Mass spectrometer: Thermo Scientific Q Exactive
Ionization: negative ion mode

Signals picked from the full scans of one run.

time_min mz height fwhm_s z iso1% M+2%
1.44 188.035 7.3e4 28 - - -
1.44 276.978 7.3e4 12 - - -
1.44 234.802 7.2e4 2 - - -
1.44 210.842 7.1e4 15 - - -
1.44 177.860 7.0e4 5 - - -
1.44 369.068 6.2e4 5 - - -
1.44 475.067 5.3e4 3 - - -
1.44 317.059 4.9e4 9 - - -
1.45 166.833 2.4e5 10 - - -
1.45 168.832 2.4e5 13 - - -
1.45 192.049 1.4e5 12 - - -
1.45 168.914 1.3e5 22 - - -
1.45 545.068 8.4e4 8 - - -
1.45 162.906 7.6e4 9 - - -
1.45 215.967 7.4e4 11 - - -
1.45 451.038 6.8e4 5 - - -
1.45 250.048 6.2e4 4 - - -
1.45 138.056 5.8e4 26 - - -
1.45 428.172 5.4e4 6 - - -
1.45 365.117 5.2e4 2 - - -
1.45 159.056 5.0e4 13 - - -
1.46 130.957 1.3e5 8 - - -
1.46 152.937 9.7e4 15 - - -
1.46 173.004 6.8e4 7 - - -
1.46 149.001 5.0e4 15 - - -
1.46 178.978 4.9e4 15 - - -
1.47 128.892 2.9e5 21 - - -
1.47 130.996 2.8e5 13 - - -
1.47 154.934 6.9e4 7 - - -
1.47 132.993 5.6e4 8 - - -
1.47 132.954 5.2e4 10 - - -
1.47 127.874 4.8e4 23 - - -
1.48 126.905 1.8e5 4 - - -
1.48 319.056 5.8e4 9 - - -
1.48 208.935 5.4e4 12 - - -
1.48 258.921 4.8e4 12 - - -
1.48 88.040 4.4e4 18 - - -
1.48 193.108 4.0e4 17 - - -
1.48 282.985 3.6e4 8 - - -
1.49 150.887 1.3e5 18 - - -
1.49 413.073 5.1e4 6 - - -
1.49 332.916 4.7e4 15 - - -
1.49 165.067 3.2e4 19 - - -
1.50 126.936 4.6e4 12 - - -
1.50 140.036 3.4e4 19 - - -
1.50 144.030 3.3e4 3 - - -
1.50 227.023 1.2e5 12 - - -
1.50 248.973 9.0e4 13 - - -
1.50 149.061 5.7e4 32 - - -
1.50 368.247 4.2e4 6 - - -
1.51 330.919 1.2e5 14 - - -
1.51 170.911 8.9e4 20 - - -
1.51 102.056 4.1e4 25 - - -
1.51 129.893 3.9e4 17 - - -
1.51 155.035 3.6e4 18 - - -
1.51 122.061 3.3e4 17 - - -
1.52 816.531 7.4e4 17 - - -
1.52 194.906 7.2e4 16 - - -
1.52 148.864 5.5e4 20 - - -
1.52 217.108 4.8e4 11 - - -
1.52 131.890 4.1e4 15 - - -
1.53 251.945 4.4e4 13 - - -
1.54 252.942 1.9e5 18 - - -
1.54 197.958 1.1e5 20 - - -
1.54 140.994 8.3e4 14 - - -
1.54 254.939 6.8e4 18 - - -
1.54 132.946 5.4e4 19 - - -
1.54 449.173 3.6e4 3 - - -
1.54 197.118 3.1e4 19 - - -
1.55 129.871 3.2e4 7 - - -
1.56 126.905 1.7e5 4 - - -
1.56 112.972 4.1e4 21 - - -
1.56 191.056 3.4e4 6 - - -
1.57 132.886 8.8e4 21 - - -
1.57 130.944 4.2e4 21 - - -
1.57 817.534 3.9e4 11 - - -
1.58 130.889 2.9e5 21 - - -
1.58 144.870 1.9e5 21 - - -
1.58 146.867 1.6e5 22 - - -
1.58 82.954 7.0e4 21 - - -
1.59 82.030 1.0e5 32 - - -
1.61 212.970 3.4e4 14 - - -
1.62 160.777 5.7e4 20 - - -
1.65 197.719 6.1e4 10 - - -
1.65 160.908 4.9e4 6 - - -
1.65 162.907 4.3e4 8 - - -
1.65 144.030 3.2e4 7 - - -
1.67 195.724 5.0e4 9 - - -
1.67 160.777 4.8e4 7 - - -
1.67 162.773 4.6e4 7 - - -
1.67 121.073 3.6e4 5 - - -
1.68 140.964 1.8e5 10 - - -
1.71 307.112 3.5e4 9 - - -
1.72 278.938 3.2e4 20 - - -
1.73 100.023 4.0e4 9 - - -
1.74 216.981 5.4e4 12 - - -
1.74 231.077 3.4e4 12 - - -
1.76 208.991 4.0e4 14 - - -
1.76 131.014 3.2e4 16 - - -
1.79 129.006 8.2e4 33 - - -
1.80 93.021 3.3e4 19 - - -
1.82 256.822 3.5e4 9 - - -
1.83 106.041 1.2e5 7 - - -
1.83 105.961 4.8e4 34 - - -
1.84 259.816 1.8e5 10 - - -
1.84 459.327 1.4e5 9 1 37 -
1.84 219.845 8.3e4 11 - - -
1.84 200.961 7.0e4 10 - - -
1.84 326.188 6.6e4 9 - - -
1.84 221.842 5.5e4 10 - - -
1.84 519.348 5.2e4 9 1 42 -
1.84 206.942 4.2e4 11 - - -
1.84 158.072 3.6e4 8 - - -
1.84 298.156 3.6e4 11 - - -
1.84 187.107 3.3e4 16 - - -
1.85 193.979 9.8e4 11 - - -
1.85 363.203 3.6e4 7 - - -
1.85 403.264 3.5e4 7 - - -
1.85 207.994 3.2e4 13 - - -
1.85 253.827 3.1e4 9 - - -
1.86 142.925 4.0e4 19 - - -
1.86 118.001 3.8e4 8 - - -
1.86 182.003 3.5e4 8 - - -
1.86 123.949 3.1e4 8 - - -
1.87 118.918 9.1e4 5 - - -
1.87 116.004 5.2e4 9 - - -
1.88 186.104 3.0e5 17 - - -
1.88 297.153 2.5e5 10 - - -
1.88 140.976 2.0e5 9 - - -
1.88 142.973 2.0e5 9 - - -
1.88 195.976 1.3e5 12 - - -
1.88 215.051 1.2e5 9 1 13 -
1.88 87.973 7.5e4 8 - - -
1.88 197.973 6.4e4 11 - - -
1.88 218.031 5.9e4 9 - - -
1.88 144.970 5.5e4 11 - - -
1.88 89.970 5.4e4 10 - - -
1.88 219.028 5.1e4 9 - - -
1.88 204.942 4.7e4 16 - - -
1.88 163.988 4.1e4 10 - - -
1.88 125.947 3.3e4 8 - - -
1.89 116.929 3.5e5 18 - - -
1.89 299.202 3.0e5 3 - - -
1.89 301.217 2.0e5 4 1 18 -
1.89 146.966 9.4e4 8 - - -
1.89 142.991 6.4e4 6 - - -
1.89 339.200 6.2e4 10 - - -
1.89 181.135 6.1e4 10 - - -
1.89 161.936 4.6e4 13 - - -
1.89 185.155 4.0e4 45 - - -
1.89 236.096 3.8e4 9 - - -
1.89 117.929 3.5e4 11 - - -
1.89 137.061 3.2e4 9 - - -
1.89 86.997 3.1e4 19 - - -
1.90 281.249 2.5e5 4 - - -
1.90 126.905 2.2e5 22 - - -
1.90 140.994 2.2e5 6 - - -
1.90 243.010 1.9e5 4 - - -
1.90 159.939 1.2e5 13 - - -
1.90 139.998 1.1e5 5 - - -
1.90 94.965 6.9e4 13 - - -
1.90 295.264 6.8e4 4 - - -
1.90 269.249 5.9e4 4 - - -
1.90 196.011 4.8e4 8 - - -
1.91 202.091 2.7e5 2 - - -
1.91 356.104 2.7e5 2 - - -
1.91 241.073 2.4e5 2 - - -
1.91 297.244 2.3e5 3 1 14 -
1.91 95.025 2.3e5 3 - - -
1.91 192.049 2.3e5 2 - - -
1.91 430.390 2.2e5 2 - - -
1.91 199.170 2.2e5 7 - - -
1.91 180.034 2.2e5 3 - - -
1.91 333.092 2.0e5 2 - - -
1.91 840.576 1.9e5 2 1 47 -
1.91 265.075 1.8e5 3 - - -
1.91 123.057 1.8e5 3 - - -
1.91 269.212 1.8e5 3 - - -
1.91 213.150 1.6e5 4 - - -
1.91 271.228 1.4e5 2 - - -
1.91 329.191 1.4e5 2 - - -
1.91 416.375 1.3e5 2 - - -
1.91 259.119 1.2e5 4 - - -
1.91 205.035 1.1e5 2 - - -
1.91 422.328 1.1e5 2 - - -
1.91 402.359 1.1e5 2 - - -
1.91 184.098 1.0e5 4 - - -
1.91 163.077 1.0e5 3 - - -
1.91 273.135 9.8e4 3 - - -
1.91 227.202 8.9e4 11 - - -
1.91 406.346 8.1e4 2 - - -
1.91 450.359 8.1e4 2 - - -
1.91 450.230 7.8e4 2 - - -
1.91 388.344 7.4e4 2 - - -
1.91 242.122 6.8e4 2 - - -
1.91 382.302 6.6e4 2 - - -
1.91 269.140 6.5e4 3 - - -
1.91 333.156 6.3e4 4 - - -
1.91 241.218 6.2e4 4 - - -
1.91 253.145 6.0e4 2 - - -
1.91 172.062 6.0e4 2 - - -
1.91 227.166 5.7e4 2 - - -
1.91 375.203 5.6e4 3 - - -
1.91 299.259 5.2e4 2 - - -
1.91 391.198 5.0e4 2 - - -
1.91 347.171 4.9e4 4 - - -
1.91 287.150 4.3e4 3 - - -
1.91 327.181 4.0e4 4 - - -
1.91 289.129 4.0e4 4 - - -
1.91 213.186 3.9e4 21 - - -
1.91 231.087 3.9e4 5 - - -
1.91 271.119 3.7e4 4 - - -
1.91 229.145 3.7e4 3 - - -
1.91 275.150 3.6e4 3 - - -
1.91 257.140 3.6e4 4 - - -
1.91 301.166 3.5e4 4 - - -
1.91 405.213 3.5e4 3 - - -
1.91 154.051 3.2e4 6 - - -
1.92 582.378 3.3e5 2 1 32 -
1.92 242.176 3.3e5 2 - - -
1.92 578.302 3.0e5 2 1 28 28
1.92 98.967 2.7e5 16 - - -
1.92 578.346 2.4e5 2 1 28 -
1.92 558.333 2.3e5 2 1 31 24
1.92 159.030 2.2e5 3 - - -
1.92 347.153 2.2e5 2 - - -
1.92 132.900 2.0e5 9 - - -
1.92 554.302 1.9e5 2 1 30 29
1.92 319.176 1.8e5 3 - - -
1.92 480.310 1.5e5 2 - - -
1.92 317.161 1.4e5 3 - - -
1.92 339.145 1.2e5 2 - - -
1.92 512.269 1.2e5 2 - - -
1.92 816.531 1.0e5 3 1 52 -
1.92 331.176 1.0e5 4 - - -
1.92 333.192 1.0e5 2 - - -
1.92 619.289 9.7e4 2 - - -
1.92 599.320 9.4e4 2 - - -
1.92 129.092 9.2e4 35 - - -
1.92 580.362 8.3e4 2 - - -
1.92 410.201 7.7e4 2 - - -
1.92 215.092 7.6e4 6 - - -
1.92 816.575 7.2e4 3 - - -
1.92 393.192 6.5e4 2 - - -
1.92 452.278 6.4e4 3 - - -
1.92 500.278 5.8e4 3 - - -
1.92 541.149 5.5e4 2 - - -
1.92 307.140 5.2e4 3 - - -
1.92 315.145 5.1e4 3 - - -
1.92 365.182 4.8e4 2 - - -
1.92 229.108 4.8e4 4 - - -
1.92 335.171 4.5e4 4 - - -
1.92 313.239 4.4e4 3 - - -
1.92 792.532 4.4e4 3 - - -
1.92 179.035 3.9e4 3 - - -
1.92 153.092 3.8e4 10 - - -
1.92 166.994 3.5e4 32 - - -
1.92 303.145 3.3e4 13 - - -
1.92 275.114 3.3e4 4 - - -
1.93 305.161 1.9e5 5 1 13 -
1.93 164.838 1.3e5 12 - - -
1.93 141.071 1.3e5 4 - - -
1.93 166.836 1.2e5 16 - - -
1.93 168.832 6.7e4 13 - - -
1.93 530.279 6.5e4 9 - - -
1.93 307.112 5.8e4 3 - - -
1.93 190.015 4.9e4 2 - - -
1.93 121.072 4.2e4 17 - - -
1.93 123.045 3.6e4 28 - - -
1.93 138.890 3.4e4 8 - - -
1.93 509.123 3.1e4 6 - - -
1.94 166.835 1.6e5 14 - - -
1.95 78.919 3.5e5 7 - - -
1.95 277.129 4.4e4 17 - - -
1.96 131.014 4.7e4 11 - - -
1.96 154.869 3.3e4 15 - - -
1.97 234.976 5.4e4 14 - - -
1.98 201.025 2.9e5 21 1 8 -
1.98 155.866 1.7e5 16 - - -
1.98 99.009 6.8e4 2 - - -
1.98 223.020 6.2e4 10 - - -
1.98 202.026 4.1e4 15 - - -
1.98 227.023 3.4e4 9 - - -
1.99 153.869 2.6e5 17 - - -
1.99 125.899 2.0e5 18 - - -
1.99 141.071 1.4e5 4 - - -
1.99 192.067 1.3e5 10 - - -
1.99 231.077 1.3e5 11 1 18 -
1.99 143.021 1.0e5 16 - - -
1.99 180.860 8.6e4 15 - - -
1.99 178.859 5.8e4 11 - - -
1.99 177.860 5.3e4 16 - - -
1.99 132.946 4.4e4 24 - - -
1.99 130.017 3.8e4 11 - - -
1.99 179.860 3.2e4 13 - - -
2.00 121.031 1.5e5 22 - - -
2.00 127.897 9.2e4 16 - - -
2.00 209.949 8.7e4 5 - - -
2.00 159.905 7.3e4 8 - - -
2.00 161.842 4.9e4 14 - - -
2.00 136.893 3.8e4 15 - - -
2.01 184.927 1.5e5 6 - - -
2.01 174.861 5.1e4 13 - - -
2.01 199.964 3.3e4 20 - - -
2.03 125.900 2.8e5 18 - - -
2.03 173.968 1.0e5 36 - - -
2.03 203.023 4.5e4 14 - - -
2.03 172.040 3.2e4 13 - - -
2.04 183.931 3.9e4 6 - - -
2.05 176.961 1.4e5 41 - - -
2.05 172.098 6.4e4 21 - - -
2.06 179.038 8.0e4 18 - - -
2.06 200.961 6.0e4 21 - - -
2.06 160.044 3.3e4 11 - - -
2.07 165.041 4.8e4 13 - - -
2.07 218.006 4.0e4 16 - - -
2.08 141.071 9.7e4 3 - - -
2.10 216.981 9.0e4 21 - - -
2.12 158.082 7.2e4 21 - - -
2.14 464.301 4.6e4 10 - - -
2.14 163.988 4.6e4 38 - - -
2.15 173.004 3.2e4 17 - - -
2.16 168.914 5.9e4 40 - - -
2.16 189.040 5.7e4 4 - - -
2.21 189.040 8.6e4 3 - - -
2.22 140.964 4.5e4 7 - - -
2.24 208.062 6.2e4 25 - - -
2.24 141.071 4.7e4 6 - - -
2.25 278.938 5.7e4 38 - - -
2.26 164.984 9.8e4 37 - - -
2.28 146.028 4.9e4 18 - - -
2.29 166.018 9.9e4 26 - - -
2.29 286.968 4.7e4 29 - - -
2.31 108.902 7.7e4 39 - - -
2.32 151.061 3.9e4 3 - - -
2.32 148.864 3.7e4 38 - - -
2.36 202.929 3.0e4 18 - - -
2.37 302.928 3.3e4 20 - - -
2.40 331.480 1.2e5 10 - - -
2.40 248.979 1.2e5 12 - - -
2.40 169.007 5.5e4 16 - - -
2.40 498.990 4.5e4 8 - - -
2.40 235.006 3.4e4 18 - - -
2.40 497.659 3.3e4 9 - - -
2.40 407.989 3.1e4 11 - - -
2.41 123.949 2.7e5 14 - - -
2.41 125.947 2.5e5 13 - - -
2.41 74.940 2.5e5 15 - - -
2.41 328.484 2.1e5 10 - - -
2.41 330.481 2.1e5 10 - - -
2.41 108.920 1.3e5 13 - - -
2.41 327.486 1.2e5 10 - - -
2.41 116.004 1.1e5 17 - - -
2.41 356.983 1.0e5 10 - - -
2.41 355.985 9.5e4 10 - - -
2.41 246.982 7.8e4 10 - - -
2.41 250.977 7.7e4 10 - - -
2.41 460.993 6.9e4 10 - - -
2.41 357.982 6.2e4 9 - - -
2.41 146.967 5.8e4 12 - - -
2.41 171.004 4.8e4 16 - - -
2.41 461.991 4.3e4 10 - - -
2.41 237.003 4.1e4 19 - - -
2.41 102.020 3.9e4 12 - - -
2.41 176.953 3.3e4 13 - - -
2.41 515.992 3.3e4 10 - - -
2.41 226.005 3.2e4 16 - - -
2.42 329.483 2.6e5 10 - - -
2.42 199.970 1.4e5 12 - - -
2.42 106.923 1.4e5 12 - - -
2.42 144.030 1.2e5 20 - - -
2.42 301.983 1.2e5 11 - - -
2.42 127.944 1.0e5 11 - - -
2.42 303.980 9.5e4 12 - - -
2.42 91.967 9.0e4 12 - - -
2.42 118.001 7.9e4 18 - - -
2.42 224.007 6.6e4 15 - - -
2.42 332.479 5.8e4 9 - - -
2.42 183.999 5.4e4 18 - - -
2.42 110.917 5.0e4 11 - - -
2.42 222.010 5.0e4 16 - - -
2.42 100.040 4.8e4 21 - - -
2.42 178.950 4.3e4 14 - - -
2.42 302.981 4.3e4 8 - - -
2.42 496.993 3.2e4 7 - - -
2.42 489.491 3.1e4 8 - - -
2.43 462.990 1.0e5 12 1 43 68
2.43 299.986 4.8e4 11 - - -
2.43 198.935 4.5e4 18 - - -
2.43 358.980 4.2e4 10 - - -
2.43 353.988 3.9e4 9 - - -
2.43 305.977 3.7e4 10 - - -
2.44 354.986 9.9e4 10 - - -
2.44 182.003 5.4e4 18 - - -
2.44 409.986 4.9e4 9 - - -
2.44 241.965 4.0e4 30 - - -
2.44 499.656 4.0e4 10 - - -
2.44 367.244 3.2e4 23 - - -
2.45 498.325 3.9e4 9 - - -
2.45 285.972 3.8e4 28 - - -
